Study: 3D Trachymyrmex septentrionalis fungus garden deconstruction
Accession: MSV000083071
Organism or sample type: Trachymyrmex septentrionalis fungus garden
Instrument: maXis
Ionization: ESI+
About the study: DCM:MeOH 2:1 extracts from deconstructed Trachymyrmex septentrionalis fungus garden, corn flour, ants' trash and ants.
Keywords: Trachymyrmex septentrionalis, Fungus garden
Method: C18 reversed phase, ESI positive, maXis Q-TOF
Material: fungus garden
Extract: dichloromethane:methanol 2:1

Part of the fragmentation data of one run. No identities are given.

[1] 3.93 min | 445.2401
# m/z (Th);RA
103.989;1
110.074;1
115.089;1
127.033;1
149.101;1
163.109;1
164.033;1
173.083;1
185.094;1
187.065;1
193.137;2
198.189;1
202.109;5
213.124;2
215.146;1
228.061;1
231.085;29
232.087;7
233.095;1
240.156;3
241.159;2
251.078;1
272.187;1
278.171;1
311.059;1
324.229;1
357.194;1
371.167;2
381.230;1
387.232;5
388.232;2
427.230;10
428.237;3
429.240;2
445.238;100

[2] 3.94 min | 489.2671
# m/z (Th);RA
107.090;6
111.084;3
120.084;4
120.996;3
130.050;4
138.024;13
145.104;3
168.071;3
169.133;3
178.051;3
186.017;3
186.077;5
213.067;4
215.141;4
217.103;6
231.133;3
233.163;3
249.058;3
250.050;3
251.079;4
257.126;3
265.094;13
266.111;3
267.067;19
272.157;3
275.110;75
276.112;12
277.114;4
291.076;5
298.156;3
415.202;4
431.264;6
471.256;28
472.260;10
473.260;3
489.266;100

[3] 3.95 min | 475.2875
# m/z (Th);RA
217.105;4
261.133;5
275.111;100
276.113;15
399.269;4
417.282;3
439.266;24
440.271;5
457.276;50
458.278;14
475.288;95

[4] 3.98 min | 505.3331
# m/z (Th);RA
97.065;4
165.092;5
168.074;4
171.090;4
172.048;4
179.106;4
192.066;5
197.101;4
198.183;7
211.111;4
211.153;5
224.042;6
225.071;4
226.132;4
227.176;4
228.121;4
228.144;4
234.108;5
236.131;3
240.154;5
243.117;4
258.165;4
265.089;4
289.128;4
291.075;10
322.133;3
361.194;4
371.269;5
384.179;4
385.292;4
410.313;4
467.302;4
486.281;4
488.285;4
503.294;4
505.335;100

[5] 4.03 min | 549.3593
# m/z (Th);RA
126.062;4
136.077;4
144.072;4
152.071;4
156.062;4
158.024;4
159.077;4
163.111;5
171.117;4
185.096;10
190.052;5
191.072;4
205.081;4
208.124;5
221.066;4
245.097;4
246.130;6
251.079;7
257.193;6
276.210;5
277.098;4
291.127;6
305.090;5
317.012;4
375.067;4
383.182;5
384.677;6
434.094;4
461.245;5
490.076;4
494.008;5
509.136;4
529.262;8
547.249;4
547.304;4
549.360;100

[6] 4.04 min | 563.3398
# m/z (Th);RA
305.157;3
363.163;41
364.164;7
365.173;2
469.311;3
471.253;2
487.321;2
505.338;4
527.316;13
528.322;3
545.328;36
546.331;9
547.335;2
563.339;100

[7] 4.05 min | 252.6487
# m/z (Th);RA
100.026;4
107.051;15
107.087;4
121.067;13
121.104;7
126.027;21
127.033;70
128.036;9
131.084;9
133.098;7
135.122;4
140.145;4
143.027;6
145.051;5
145.103;8
152.005;10
153.012;5
159.116;7
170.076;13
171.022;8
173.055;4
173.137;5
177.129;6
179.107;5
185.099;64
186.106;100
187.112;10
191.148;16
195.127;5
202.105;6
205.154;7
217.185;4
219.135;4
229.087;4
230.097;23
231.071;5

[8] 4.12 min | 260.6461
# m/z (Th);RA
105.072;4
107.050;17
117.073;4
121.067;6
126.026;35
127.033;22
135.085;3
152.004;5
156.052;3
157.066;3
170.075;20
171.077;4
171.116;8
177.128;28
178.134;6
185.098;100
186.107;31
187.097;5
189.128;11
190.136;5
191.146;4
199.110;4
202.104;4
203.111;6
217.121;4
223.131;7
229.087;23
230.095;4
235.133;43
236.138;11
249.150;4

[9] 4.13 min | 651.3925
# m/z (Th);RA
104.046;1
139.077;1
142.052;1
159.091;1
169.059;1
185.167;1
200.177;1
204.067;1
206.049;1
234.113;1
265.090;1
268.095;6
269.101;2
296.091;1
302.173;1
315.152;1
331.232;1
337.209;1
371.121;1
389.204;1
393.207;1
398.191;1
421.121;1
451.213;9
452.219;3
458.277;1
575.368;1
593.388;2
594.398;1
608.332;1
615.368;3
616.366;2
633.381;18
634.385;6
635.396;1
651.392;100

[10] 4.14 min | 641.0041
# m/z (Th);RA
104.075;7
120.082;5
140.060;6
162.098;5
165.060;5
179.108;6
199.014;5
209.115;6
213.125;6
266.078;5
272.047;5
277.116;5
279.136;8
288.220;6
294.069;6
311.116;6
327.157;5
330.080;10
331.079;7
339.153;7
341.099;6
377.188;6
410.971;5
428.249;5
477.986;5
484.273;5
511.240;15
540.006;13
581.292;6
582.011;7
602.023;100
603.041;9
622.020;8
624.358;5
638.438;6
641.005;13

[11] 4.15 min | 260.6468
# m/z (Th);RA
95.055;4
107.050;15
108.059;4
121.065;13
123.119;4
126.026;35
127.033;12
128.020;3
131.092;3
152.007;9
157.065;4
170.016;4
170.077;24
171.078;3
172.073;4
175.113;3
177.127;37
178.133;6
185.099;100
186.105;21
187.092;6
189.126;8
199.110;4
202.110;6
217.119;3
222.124;4
229.089;19
230.094;8
235.132;52
236.136;5
249.147;4

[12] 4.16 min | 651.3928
# m/z (Th);RA
116.071;6
130.052;13
151.115;5
171.099;5
179.125;5
185.098;12
185.132;6
217.086;6
227.100;6
231.119;5
245.111;6
249.171;5
261.135;7
268.099;14
275.160;9
284.198;6
305.197;5
328.145;6
337.137;5
346.032;5
347.051;6
349.233;5
357.203;5
364.044;5
383.189;5
451.216;23
452.220;6
474.072;7
491.182;5
514.278;5
581.172;5
593.381;8
600.309;5
633.380;26
634.382;7
651.394;100

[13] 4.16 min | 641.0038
# m/z (Th);RA
108.056;10
123.117;11
159.115;19
163.984;12
173.066;11
186.105;14
233.159;16
239.183;10
243.139;10
263.076;11
293.218;10
295.052;11
303.046;13
308.090;14
317.223;14
328.054;14
329.055;11
330.075;79
332.077;10
367.193;37
371.168;10
443.223;10
453.169;12
462.116;10
471.216;10
511.239;65
512.250;21
517.995;14
540.014;10
602.025;100
603.018;23
622.276;11
623.280;10
637.408;13
639.389;12
641.001;23

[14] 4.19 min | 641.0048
# m/z (Th);RA
105.002;6
119.087;6
135.119;7
137.054;6
169.062;6
181.161;6
189.079;6
189.107;6
204.065;6
237.078;5
271.110;6
295.109;7
321.142;6
329.153;6
375.182;6
418.085;7
431.160;6
437.174;6
465.183;8
506.290;6
510.235;9
512.236;8
519.996;6
539.998;8
582.036;8
602.022;100
603.022;7
607.278;13
608.275;6
611.539;6
622.034;11
623.267;6
637.986;7
638.426;7
639.298;12
641.011;15

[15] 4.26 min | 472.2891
# m/z (Th);RA
99.044;5
101.023;7
102.093;12
115.046;5
123.118;18
144.072;3
145.049;10
158.091;3
159.067;25
175.103;4
176.093;5
185.102;4
185.133;3
189.090;4
201.113;18
202.112;8
213.127;4
216.123;100
217.126;11
218.134;4
242.138;9
243.134;4
258.171;89
259.175;6
275.111;28
281.104;4
284.186;5
371.208;5
457.274;20
472.292;10

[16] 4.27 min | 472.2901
# m/z (Th);RA
99.044;5
101.025;13
102.096;9
105.074;4
107.085;5
109.100;5
115.040;14
121.102;9
123.119;29
135.078;5
145.047;8
159.068;15
171.085;5
183.171;7
184.174;5
189.134;4
201.117;6
202.112;15
203.112;9
213.165;4
216.124;100
217.129;11
218.137;9
229.156;5
242.139;8
258.169;66
259.171;10
267.173;4
275.110;55
284.189;5
324.214;4
331.190;6
371.216;20
399.264;5
417.279;5
457.278;35

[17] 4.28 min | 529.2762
# m/z (Th);RA
95.075;5
102.092;12
111.051;5
123.117;6
138.060;5
140.073;5
145.055;6
148.039;5
161.098;4
167.167;4
178.056;4
183.122;4
185.099;7
202.110;7
223.166;4
225.178;4
226.123;4
241.077;4
243.139;5
248.096;6
267.052;4
292.109;4
311.203;4
312.009;4
319.194;5
330.139;5
341.853;4
367.176;5
383.164;5
385.189;6
403.211;45
469.224;5
491.264;4
512.216;4
527.271;6
529.273;100

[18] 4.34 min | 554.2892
# m/z (Th);RA
95.061;17
96.064;5
128.108;5
139.051;7
141.017;4
153.126;4
154.134;40
155.138;8
161.097;4
185.100;5
186.107;6
197.115;33
198.123;100
198.191;5
199.127;21
207.138;4
212.106;11
213.113;5
217.079;5
220.144;5
222.077;4
231.186;6
245.059;8
266.057;6
277.083;4
331.202;5
339.167;4
345.066;7
365.169;4
369.267;7
387.261;5
388.272;5
400.216;5
461.225;5
508.274;6
554.297;5

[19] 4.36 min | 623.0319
# m/z (Th);RA
269.939;4
289.943;6
291.938;4
329.957;4
331.953;10
333.949;4
351.959;9
353.956;5
373.963;4
393.971;21
413.975;14
415.973;13
455.987;16
457.984;6
475.993;21
477.989;36
478.984;4
540.006;90
541.010;11
558.015;31
559.020;4
623.031;100

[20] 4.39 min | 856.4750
# m/z (Th);RA
173.129;7
183.072;10
201.124;6
203.143;18
236.123;6
237.109;16
238.113;7
272.160;24
273.161;13
300.154;56
301.163;15
302.161;6
304.179;7
312.196;12
353.226;11
354.228;7
360.149;8
379.229;11
382.207;8
393.250;8
399.171;9
399.224;100
400.223;38
464.287;6
497.322;7
499.298;8
512.303;32
513.306;8
514.321;13
524.336;7
527.279;7
529.293;7
686.316;14
687.332;8
692.374;6
755.406;6

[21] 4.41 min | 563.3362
# m/z (Th);RA
113.088;2
137.080;2
142.026;2
160.084;2
166.140;2
192.041;2
224.038;3
244.095;2
247.080;2
247.137;2
265.156;3
268.031;2
305.153;4
323.033;2
335.173;2
341.140;2
345.152;2
349.182;3
349.225;2
361.140;2
363.163;31
364.166;7
376.187;2
407.190;5
408.190;2
418.265;2
449.299;2
505.312;2
505.347;4
527.251;2
527.319;2
545.329;19
546.342;7
547.367;2
561.289;2
563.336;100

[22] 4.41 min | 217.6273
# m/z (Th);RA
95.063;4
109.064;5
114.029;5
121.065;13
121.101;5
125.021;17
126.025;23
127.035;100
128.034;11
129.034;10
131.081;7
135.024;4
135.083;9
135.119;5
142.028;5
145.106;4
147.119;4
149.098;15
168.074;4
170.078;6
171.031;4
172.077;4
173.097;4
175.125;4
176.145;4
178.069;5
185.100;8
186.107;28
187.109;9
191.144;26
192.053;6
193.066;7
198.067;5
202.022;4
202.042;4
207.060;4

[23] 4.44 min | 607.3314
# m/z (Th);RA
136.076;16
140.057;11
155.090;14
157.100;19
173.127;10
184.171;11
186.114;13
189.167;12
201.126;40
202.107;10
204.069;16
211.157;11
216.125;10
226.969;11
228.084;17
231.071;11
239.148;10
268.107;10
293.074;13
313.117;13
333.107;19
339.113;10
385.182;13
407.191;100
408.187;36
451.209;36
452.195;11
498.291;16
547.317;18
549.349;14
589.281;14
589.355;79
590.354;17
596.248;10
604.360;11
605.342;21

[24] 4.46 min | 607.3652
# m/z (Th);RA
136.073;5
177.127;5
201.122;42
202.134;6
220.106;9
225.096;5
227.121;5
245.163;6
249.074;6
252.139;5
252.184;5
259.161;6
260.087;5
261.165;5
268.153;4
279.172;8
290.135;5
301.087;4
341.228;4
347.189;4
352.276;4
363.198;4
369.198;5
374.094;5
384.107;4
407.188;19
408.190;7
433.205;4
445.730;5
446.213;4
575.377;4
589.360;32
590.332;6
590.387;5
605.343;8
607.365;100

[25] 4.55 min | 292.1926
# m/z (Th);RA
95.089;5
102.093;27
120.094;6
123.119;26
124.123;7
133.104;8
138.096;7
145.022;5
145.054;33
145.102;9
146.060;11
147.081;5
159.070;11
161.096;6
162.080;22
164.079;5
177.132;5
185.101;6
191.141;6
192.114;6
202.107;100
203.097;6
203.117;7
213.044;5
216.123;32
218.128;6
219.146;6
227.107;5
227.140;8
228.121;13
235.126;5
243.153;8
245.147;7
260.146;8
271.019;5
281.159;5

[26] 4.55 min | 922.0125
# m/z (Th);RA
158.961;5
180.103;6
183.140;5
185.069;6
186.096;7
209.116;6
214.182;8
220.912;5
224.166;6
228.136;6
241.151;5
242.149;6
261.140;10
278.993;6
321.067;5
325.062;6
338.215;5
367.177;8
411.429;5
444.144;5
496.359;6
498.588;5
499.224;6
511.342;7
571.224;6
610.964;5
611.235;5
612.245;6
622.019;14
644.317;6
715.069;6
715.190;5
781.054;7
789.997;6
916.921;6
922.015;100

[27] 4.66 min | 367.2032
# m/z (Th);RA
95.051;7
127.035;8
137.066;6
149.098;12
153.048;10
153.085;6
161.102;8
162.041;6
167.090;12
171.096;19
172.098;6
181.103;7
192.085;18
194.098;7
195.087;6
205.142;8
210.120;100
211.049;7
211.125;12
229.058;24
244.067;5
257.056;20
261.165;12
263.132;6
273.102;7
290.209;14
291.153;7
291.192;13
332.167;7
333.181;7
333.222;8
334.213;9
349.190;14
350.184;16
354.221;6
367.205;93

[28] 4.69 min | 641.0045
# m/z (Th);RA
120.980;8
153.050;12
158.092;9
161.093;10
182.041;9
203.065;17
216.115;12
219.054;14
230.099;8
237.140;8
268.155;10
284.179;9
311.208;9
323.118;10
329.131;11
361.137;9
371.162;8
382.183;9
385.178;12
387.113;9
407.284;9
456.185;12
465.204;10
473.311;9
480.305;12
483.156;10
520.253;9
540.036;10
582.023;13
602.023;100
603.022;29
604.033;9
622.027;9
638.405;9
639.325;10
640.998;17

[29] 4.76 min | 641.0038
# m/z (Th);RA
96.080;6
121.070;9
129.101;6
166.056;8
202.093;6
207.144;7
216.110;6
224.999;6
228.125;7
241.105;7
241.141;7
261.099;7
274.103;6
287.155;9
289.106;6
289.139;6
297.240;7
299.079;6
336.166;6
346.203;7
349.147;6
366.236;7
383.014;6
423.097;6
432.221;6
440.248;6
455.996;7
477.988;8
494.241;6
522.004;7
558.011;6
602.022;100
604.020;10
606.309;9
621.413;7
641.004;23

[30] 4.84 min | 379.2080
# m/z (Th);RA
100.976;3
145.040;3
145.106;3
171.055;3
189.127;3
202.107;11
221.083;3
222.154;3
223.098;3
223.166;3
234.079;6
246.070;4
246.101;3
247.094;100
248.102;13
261.114;16
276.067;3
279.122;31
280.080;5
280.133;3
299.993;3
331.212;4
379.207;24
